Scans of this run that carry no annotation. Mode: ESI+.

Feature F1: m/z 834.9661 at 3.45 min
strong (>30%): 136.0384 249.1392 258.0884 405.2037 428.2059 534.2556 568.3308 826.4642 827.4659 834.9656

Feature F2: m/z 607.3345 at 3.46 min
strong (>30%): 229.1319 268.1463
medium (5-30%): 183.1205 211.1198 230.0910 230.1351 376.1589 381.2394 439.2853 604.3162

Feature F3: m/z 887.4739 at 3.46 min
strong (>30%): 337.2093 365.2081 480.2769 887.4730
medium (5-30%): 183.1206 211.1190 229.1316 383.2200 481.2826 772.4059

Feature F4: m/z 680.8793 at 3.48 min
strong (>30%): 229.1314 439.2840
medium (5-30%): 86.0494 116.0301 183.1200 187.1161 211.1188 215.1139 326.1945 340.1739

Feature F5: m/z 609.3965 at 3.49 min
strong (>30%): 229.1315 268.1465
medium (5-30%): 70.0137 143.0824 171.0816 183.1204 211.1189 230.1350 269.1491 439.2859

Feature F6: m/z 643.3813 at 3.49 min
strong (>30%): 155.0480 183.1202 211.1190 229.1319 342.2260
medium (5-30%): 127.0486 284.1214 302.1337 343.2290 643.3828

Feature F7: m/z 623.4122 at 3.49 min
strong (>30%): 229.1317 477.9836 540.0035 558.0150
medium (5-30%): 183.1195 211.1188 282.1635 393.9603 455.9804 475.9880

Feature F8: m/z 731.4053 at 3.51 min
strong (>30%): 187.1156 215.1143
medium (5-30%): 116.0301 183.1197 188.1184 211.1192 316.1714 326.1931 431.2064 731.4067

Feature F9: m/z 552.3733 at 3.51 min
strong (>30%): 183.1203 211.1185 229.1315
medium (5-30%): 70.0135 86.0490 212.1224 230.1349 324.2147 342.2269 552.3736

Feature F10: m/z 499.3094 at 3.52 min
strong (>30%): 70.0136 86.0492 183.1195 231.1466 265.1482 313.6787 327.6765 328.1781
medium (5-30%): 239.1274 314.1802

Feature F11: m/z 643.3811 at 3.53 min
strong (>30%): 155.0485 183.1206 211.1190 229.1311 342.2263
medium (5-30%): 120.0407 127.0483 211.1557 284.1230 302.1346

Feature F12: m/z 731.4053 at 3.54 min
strong (>30%): 187.1157 215.1143
medium (5-30%): 116.0301 183.1201 188.1190 211.1190 316.1714 326.1934 431.2060 731.4053

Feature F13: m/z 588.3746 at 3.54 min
strong (>30%): 183.1203 211.1187 217.1089 245.1071 263.1191 358.2007
medium (5-30%): 86.0493 120.0411 324.2138 588.3732

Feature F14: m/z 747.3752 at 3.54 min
strong (>30%): 233.1059 261.1036 376.1762
medium (5-30%): 70.0133 86.0493 234.1088 279.1151 372.1819 377.1802 469.2402

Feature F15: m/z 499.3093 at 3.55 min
strong (>30%): 70.0134 86.0494 120.0417 183.1200 231.1463 265.1465 313.6778 327.6759
medium (5-30%): 129.0642 328.1771

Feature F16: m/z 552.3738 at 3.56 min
strong (>30%): 183.1197 211.1183 229.1323
medium (5-30%): 70.0135 86.0494 110.0287 120.0400 129.0640 230.1346 552.3729

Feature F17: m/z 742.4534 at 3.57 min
strong (>30%): 155.0482 183.1201 211.1189 231.1477 324.2141 399.1934 441.3004 512.2834 625.3712 742.4538

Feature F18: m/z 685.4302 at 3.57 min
strong (>30%): 183.1202 211.1188 217.1097 231.1472 245.1072 324.2142 441.3008 455.2588 685.4310
medium (5-30%): 342.1678

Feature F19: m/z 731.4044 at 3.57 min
strong (>30%): 187.1159 215.1140
medium (5-30%): 116.0300 183.1199 188.1184 211.1194 229.1314 316.1728 326.1933 431.2074

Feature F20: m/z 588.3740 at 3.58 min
strong (>30%): 120.0411 183.1203 211.1187 217.1090 245.1075 263.1194 358.2009
medium (5-30%): 70.0137 86.0495 324.2143

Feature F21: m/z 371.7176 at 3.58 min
strong (>30%): 86.0491 127.0478 155.0479 183.1205 284.1215
medium (5-30%): 70.0140 118.0469 120.0407 217.1095 302.1351

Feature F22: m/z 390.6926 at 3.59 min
strong (>30%): 86.0490 120.0415 262.1039 271.1125 318.1517 341.1567 341.6590 390.6931
medium (5-30%): 280.1171 318.6539

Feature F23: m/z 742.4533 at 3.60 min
strong (>30%): 155.0483 183.1203 211.1189 231.1478 324.2140 399.1932 441.3005 512.2839 625.3717 742.4545

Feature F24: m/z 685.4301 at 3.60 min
strong (>30%): 183.1201 211.1191 217.1091 229.1312 245.1079 324.2144 342.1693 441.3002 455.2600 685.4317

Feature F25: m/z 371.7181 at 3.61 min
strong (>30%): 86.0489 112.0712 127.0482 155.0474 183.1203 211.1195 284.1218 302.1328
medium (5-30%): 118.0463 217.1091

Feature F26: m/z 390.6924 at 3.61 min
strong (>30%): 120.0408 262.1045 271.1130 318.1519 341.1559 341.6570 390.6951
medium (5-30%): 86.0489 148.9891 284.1182

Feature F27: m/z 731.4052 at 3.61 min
strong (>30%): 116.0301 187.1155 215.1138
medium (5-30%): 86.0485 183.1221 211.1187 229.1328 263.1214 326.1928 360.1794

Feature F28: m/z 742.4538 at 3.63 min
strong (>30%): 155.0483 183.1204 211.1189 231.1474 324.2140 399.1940 441.3006 512.2830 625.3716 742.4539

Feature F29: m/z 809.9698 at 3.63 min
strong (>30%): 360.1804
medium (5-30%): 263.1195 361.1826
weak (<5%): 200.1134 211.1189 229.1298 362.1847 441.3011 459.2539 638.3505

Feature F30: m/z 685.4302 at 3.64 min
strong (>30%): 183.1206 211.1186 217.1098 229.1313 245.1078 263.1194 324.2141 360.1810 441.3010 685.4302

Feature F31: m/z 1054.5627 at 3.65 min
strong (>30%): 213.0993
medium (5-30%): 136.0383 214.1039 229.1319 245.0901 326.1919 360.1833 628.2928 634.3580 1054.5643

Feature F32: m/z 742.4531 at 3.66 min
strong (>30%): 155.0486 183.1203 211.1185 231.1470 324.2139 399.1929 441.3002 742.4482
medium (5-30%): 302.1342 512.2840

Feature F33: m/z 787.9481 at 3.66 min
strong (>30%): 86.0492 116.0300 187.1157 197.1007 211.1185 215.1144 310.1975 326.1927 787.9497
medium (5-30%): 730.4162

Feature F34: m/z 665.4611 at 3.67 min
strong (>30%): 229.1317
medium (5-30%): 183.1202 199.1530 211.1183 227.1523 230.1351 324.2140 437.3045 439.2843
weak (<5%): 70.0134

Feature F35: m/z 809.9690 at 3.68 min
strong (>30%): 360.1801
medium (5-30%): 211.1180 229.1315 263.1198 264.1215 361.1835 439.2856 638.3567 806.9229 807.4214

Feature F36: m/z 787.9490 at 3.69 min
strong (>30%): 86.0493 116.0302 187.1156 197.1016 211.1187 215.1143 229.1316 310.1972 326.1933 787.9492

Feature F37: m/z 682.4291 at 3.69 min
strong (>30%): 86.0490 185.1360 211.1182 213.1344 229.1312 231.1476 325.1411 353.1369 510.8003 511.3029

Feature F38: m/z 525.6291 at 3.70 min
strong (>30%): 86.0489 110.0296 116.0299 187.1156 215.1142
medium (5-30%): 70.0135 120.0412 142.0862 197.1011 229.1300

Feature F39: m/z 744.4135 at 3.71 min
strong (>30%): 211.1182 213.1341 241.1330 441.3002 742.4513
medium (5-30%): 183.1198 229.1307 324.2132 442.3037 512.2818

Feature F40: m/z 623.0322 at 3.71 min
strong (>30%): 477.9832 540.0035 623.0331
medium (5-30%): 331.9405 393.9607 413.9672 415.9649 455.9811 475.9888 558.0145

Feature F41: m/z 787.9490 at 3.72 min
strong (>30%): 116.0302 187.1157 215.1142 229.1318 310.1978
medium (5-30%): 86.0494 197.1018 211.1190 326.1931 787.9492

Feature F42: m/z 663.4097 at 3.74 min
strong (>30%): 229.1316
medium (5-30%): 70.0137 183.1200 230.1351 322.1619 439.2846
weak (<5%): 211.1182 239.1175 323.1641 407.2581

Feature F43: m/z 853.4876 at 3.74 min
strong (>30%): 183.1204 211.1183 266.0945 324.2138 385.1764 413.1742 441.3004 510.2306 595.3234 623.3193

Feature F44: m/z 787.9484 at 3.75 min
strong (>30%): 86.0492 187.1159 215.1136 229.1314 310.1985
medium (5-30%): 116.0303 197.1013 211.1194 326.1932 787.9492

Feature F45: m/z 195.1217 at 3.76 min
strong (>30%): 111.0502 195.1218
medium (5-30%): 68.9928 95.0150 96.0227 112.0539 125.0692 135.0539 150.9335 153.0676

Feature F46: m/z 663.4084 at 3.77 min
strong (>30%): 229.1318
medium (5-30%): 70.0135 183.1197 211.1178 230.1339 322.1621 323.1656 439.2854
weak (<5%): 86.0492 136.0405

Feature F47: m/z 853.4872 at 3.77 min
strong (>30%): 183.1205 211.1199 324.2133 385.1774 413.1719 441.2997 510.2341 595.3217 623.3184
medium (5-30%): 266.0948

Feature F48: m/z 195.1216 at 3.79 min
strong (>30%): 111.0500
medium (5-30%): 68.9926 95.0147 96.0232 125.0687 132.9194 150.9361 153.0682 177.1095 195.1217

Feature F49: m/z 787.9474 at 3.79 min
strong (>30%): 187.1150 200.1127 215.1151 229.1311 710.0396
medium (5-30%): 86.0483 211.1196 228.1119 310.1981 709.7059

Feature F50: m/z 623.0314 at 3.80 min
strong (>30%): 540.0029 623.0316
medium (5-30%): 331.9392 393.9612 415.9640 455.9822 475.9886 477.9832 541.0058 558.0132

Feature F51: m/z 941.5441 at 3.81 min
strong (>30%): 136.0394 292.1127 421.1632 441.2999 653.3645 941.5450
medium (5-30%): 231.1491 340.1499 453.2400 730.3832

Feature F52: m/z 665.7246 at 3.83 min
strong (>30%): 86.0491 136.0393 183.1198 229.1321 231.1481 249.1374 258.0898 277.1382 405.2038 534.2531

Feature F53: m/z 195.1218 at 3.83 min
strong (>30%): 111.0497
medium (5-30%): 68.9928 95.0169 96.0226 132.9215 137.0358 150.9342 153.0678 168.9468 195.1215

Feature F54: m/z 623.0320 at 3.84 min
strong (>30%): 540.0030 623.0323
medium (5-30%): 393.9597 413.9678 415.9632 455.9803 475.9886 477.9832 541.0036 558.0149

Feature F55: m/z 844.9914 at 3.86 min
strong (>30%): 229.1314
medium (5-30%): 86.0489 187.1150 197.1017 215.1139 230.1353 310.1972 429.2618 439.2844 844.9937

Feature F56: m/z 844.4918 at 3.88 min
strong (>30%): 229.1314
medium (5-30%): 86.0490 187.1160 197.1017 215.1137 230.1350 310.1971 342.2259 439.2864 844.4904

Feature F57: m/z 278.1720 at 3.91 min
strong (>30%): 91.0083 105.0271 117.0296 155.0523 179.0555 191.0576 205.0748 218.0844 233.1099 278.1724

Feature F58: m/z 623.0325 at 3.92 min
strong (>30%): 540.0027 623.0320
medium (5-30%): 393.9603 413.9696 415.9636 455.9808 475.9873 477.9827 541.0038 558.0142

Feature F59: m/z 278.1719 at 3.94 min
strong (>30%): 91.0082 105.0268 117.0295 155.0517 179.0554 191.0573 205.0748 218.0842 233.1099 278.1718

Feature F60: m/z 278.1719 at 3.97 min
strong (>30%): 91.0080 105.0272 117.0296 155.0521 179.0546 191.0570 205.0741 218.0840 233.1093 278.1715

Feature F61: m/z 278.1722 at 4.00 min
strong (>30%): 91.0085 105.0273 117.0299 155.0526 179.0559 191.0574 205.0750 218.0842 233.1098 278.1729

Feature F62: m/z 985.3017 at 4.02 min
strong (>30%): 227.0807 326.1586 340.1495 455.2565 475.2166 583.3235 620.3476 638.3459
medium (5-30%): 453.2331 476.2207

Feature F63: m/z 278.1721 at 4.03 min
strong (>30%): 91.0083 105.0268 117.0295 155.0529 191.0576 204.0659 205.0748 218.0841 233.1099 278.1724

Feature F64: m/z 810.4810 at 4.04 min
strong (>30%): 183.1201 229.1317
medium (5-30%): 70.0134 211.1188 230.1347 372.1814 439.2868 469.2394 470.2407 582.3313

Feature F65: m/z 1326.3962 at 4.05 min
strong (>30%): 475.2164
medium (5-30%): 227.0798 326.1566 476.2202 583.3263 584.3251 603.2791 1032.6217 1057.5587 1058.5574

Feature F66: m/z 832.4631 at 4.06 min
strong (>30%): 832.4628
medium (5-30%): 136.0383 229.1328 719.3763
weak (<5%): 86.0471 183.1229 211.1576 217.0677 245.1079 360.1819

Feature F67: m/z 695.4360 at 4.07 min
strong (>30%): 211.1547 231.1452 239.1531 475.2788
medium (5-30%): 86.0495 112.0696 183.1188 441.2990 523.8049 581.3554

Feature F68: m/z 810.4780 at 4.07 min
strong (>30%): 183.1198 229.1317 469.2428
medium (5-30%): 70.0144 211.1182 230.1372 372.1828 439.2853 470.2430 554.3344

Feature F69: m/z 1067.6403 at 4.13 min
strong (>30%): 225.1709 253.1711 441.2996 544.3087 673.3566 674.3614
medium (5-30%): 416.2495 421.1676 869.4917 983.5784

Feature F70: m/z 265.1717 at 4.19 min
strong (>30%): 151.0890 165.0708 179.0874 180.0952 181.1028 195.1222 265.1719
medium (5-30%): 151.0537 152.0955 166.0770

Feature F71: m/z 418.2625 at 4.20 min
strong (>30%): 112.0701 146.0622 259.1600
medium (5-30%): 110.0278 113.0724 120.0424 129.0638 158.0867 260.1637 271.1837

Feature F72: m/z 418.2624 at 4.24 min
strong (>30%): 112.0707 146.0617 259.1594
medium (5-30%): 110.0283 118.0230 120.0397 147.0663 260.1662 271.1835 287.1595

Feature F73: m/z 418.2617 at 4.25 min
strong (>30%): 112.0708 146.0619 259.1598
medium (5-30%): 84.0322 86.0486 110.0289 120.0395 129.0324 147.0646 271.1802

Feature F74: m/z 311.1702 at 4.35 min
strong (>30%): 209.0914
medium (5-30%): 111.0018 153.0196 163.0795 191.0789 210.0937 237.0893
weak (<5%): 125.0218 181.0199 181.0931

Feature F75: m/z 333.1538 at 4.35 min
strong (>30%): 104.9898 149.0250 333.1538
medium (5-30%): 98.9347 110.0300 129.0681 156.0426 194.9736 277.0876 331.1968

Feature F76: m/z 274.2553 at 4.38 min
strong (>30%): 274.2553
medium (5-30%): 70.0134 88.0279 102.0470 106.0427 110.0294 230.2283 256.2389
weak (<5%): 152.9744 254.2309

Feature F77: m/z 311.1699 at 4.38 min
strong (>30%): 153.0207 185.0421 209.0916 266.1087
medium (5-30%): 149.0246 167.0291 191.0805 210.0963 213.0431 237.0871

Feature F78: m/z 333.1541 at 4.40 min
strong (>30%): 149.0260
medium (5-30%): 70.0150 104.9905 112.0448 136.0406 150.0288 194.9745 292.9682 331.1880 333.1582

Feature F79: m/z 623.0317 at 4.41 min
strong (>30%): 477.9833 540.0031 623.0309
medium (5-30%): 331.9402 393.9600 413.9676 415.9642 455.9796 475.9885 558.0145

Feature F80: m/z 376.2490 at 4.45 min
strong (>30%): 376.2490
medium (5-30%): 209.1025 218.1047 275.1572 292.1848 293.1704 302.1703 303.1736
weak (<5%): 208.1188 294.1732

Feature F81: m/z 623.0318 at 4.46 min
strong (>30%): 540.0029 623.0314
medium (5-30%): 393.9596 413.9677 415.9642 455.9815 475.9888 477.9847 541.0067 558.0129

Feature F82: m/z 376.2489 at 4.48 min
strong (>30%): 292.1852 302.1699 376.2487
medium (5-30%): 209.1033 218.1043 275.1558 293.1737 303.1735
weak (<5%): 210.1043 358.2354

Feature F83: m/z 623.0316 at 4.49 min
strong (>30%): 540.0018 623.0318
medium (5-30%): 393.9592 413.9680 415.9645 455.9808 475.9873 477.9838 541.0058 558.0138

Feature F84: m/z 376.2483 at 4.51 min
strong (>30%): 292.1848 302.1699 376.2484
medium (5-30%): 208.1178 209.1033 218.1057 275.1558 293.1705
weak (<5%): 303.1718 358.2349

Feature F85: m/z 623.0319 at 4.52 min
strong (>30%): 540.0036 623.0315
medium (5-30%): 393.9605 413.9667 415.9626 455.9821 475.9874 477.9841 541.0030 558.0139

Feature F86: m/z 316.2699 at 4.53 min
strong (>30%): 149.0254
medium (5-30%): 81.0217 97.0573 98.9311 104.9912 105.9957 109.0579 116.9459 133.0616 161.0989

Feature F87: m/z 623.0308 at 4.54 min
strong (>30%): 540.0025 623.0322
medium (5-30%): 393.9617 413.9687 415.9630 455.9804 475.9886 477.9843 541.0045 558.0141

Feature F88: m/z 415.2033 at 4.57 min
strong (>30%): 119.0451
medium (5-30%): 107.0444 120.0469 129.0647 135.0449
weak (<5%): 84.0329 110.0286 212.9335 333.2018 337.0936

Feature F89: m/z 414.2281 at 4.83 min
strong (>30%): 414.2286
medium (5-30%): 119.0456 120.0470 129.0590 330.1585 373.2219 396.2156 397.2228
weak (<5%): 123.0044 176.0406

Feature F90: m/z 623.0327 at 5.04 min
strong (>30%): 477.9844 540.0043 623.0328
medium (5-30%): 393.9601 413.9673 415.9630 455.9812 475.9888 541.0048 558.0149

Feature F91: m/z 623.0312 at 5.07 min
strong (>30%): 540.0020 623.0317
medium (5-30%): 331.9375 393.9606 413.9683 415.9625 455.9799 475.9876 477.9846 558.0145

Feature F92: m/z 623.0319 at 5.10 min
strong (>30%): 477.9839 540.0028 623.0311
medium (5-30%): 393.9611 413.9677 415.9657 455.9792 475.9882 541.0043 558.0148

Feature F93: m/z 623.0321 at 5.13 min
strong (>30%): 477.9843 540.0031 558.0165 623.0319
medium (5-30%): 393.9606 413.9677 415.9626 455.9817 475.9864 541.0067

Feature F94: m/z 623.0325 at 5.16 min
strong (>30%): 477.9836 540.0031 623.0321
medium (5-30%): 393.9619 413.9678 415.9640 455.9806 475.9885 541.0070 558.0138

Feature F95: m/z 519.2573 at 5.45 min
strong (>30%): 519.2598
medium (5-30%): 104.9489 123.0770 128.9162 186.9674 517.3676
weak (<5%): 86.0490 188.9390 195.0435 395.6720

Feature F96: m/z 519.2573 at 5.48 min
strong (>30%): 519.2571
medium (5-30%): 517.3701
weak (<5%): 104.9504 123.0821 128.9166 174.0224 176.0324 186.9720 363.1568 444.3760

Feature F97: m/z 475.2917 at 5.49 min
strong (>30%): 251.0264 307.0934 363.1613 473.3401
medium (5-30%): 104.9487 252.0281 308.1000 364.1626 419.2274 475.2968

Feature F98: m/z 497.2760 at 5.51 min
strong (>30%): 497.2753
medium (5-30%): 104.9501 128.9168 186.9682 295.1325 441.2108 442.2130 495.2717

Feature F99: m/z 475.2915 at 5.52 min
strong (>30%): 251.0260 307.0944 363.1607 473.3387
medium (5-30%): 252.0292 308.0976 364.1669
weak (<5%): 186.9656 365.1666 420.2239

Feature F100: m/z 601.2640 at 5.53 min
strong (>30%): 519.2572 520.2622
medium (5-30%): 521.2628
weak (<5%): 104.9485 228.9572

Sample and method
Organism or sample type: Paenibacillus peoriae
Mass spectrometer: impact HD
Study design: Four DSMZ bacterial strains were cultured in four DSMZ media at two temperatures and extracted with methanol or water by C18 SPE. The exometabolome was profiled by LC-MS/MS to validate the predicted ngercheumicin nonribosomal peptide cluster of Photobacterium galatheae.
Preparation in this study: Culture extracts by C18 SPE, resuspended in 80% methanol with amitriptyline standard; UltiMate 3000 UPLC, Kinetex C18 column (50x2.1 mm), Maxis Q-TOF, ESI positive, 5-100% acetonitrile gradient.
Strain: DSM 8320
Setting: growth temperature 28 C
Medium: DSMZ medium 1
Extract: methanol
Data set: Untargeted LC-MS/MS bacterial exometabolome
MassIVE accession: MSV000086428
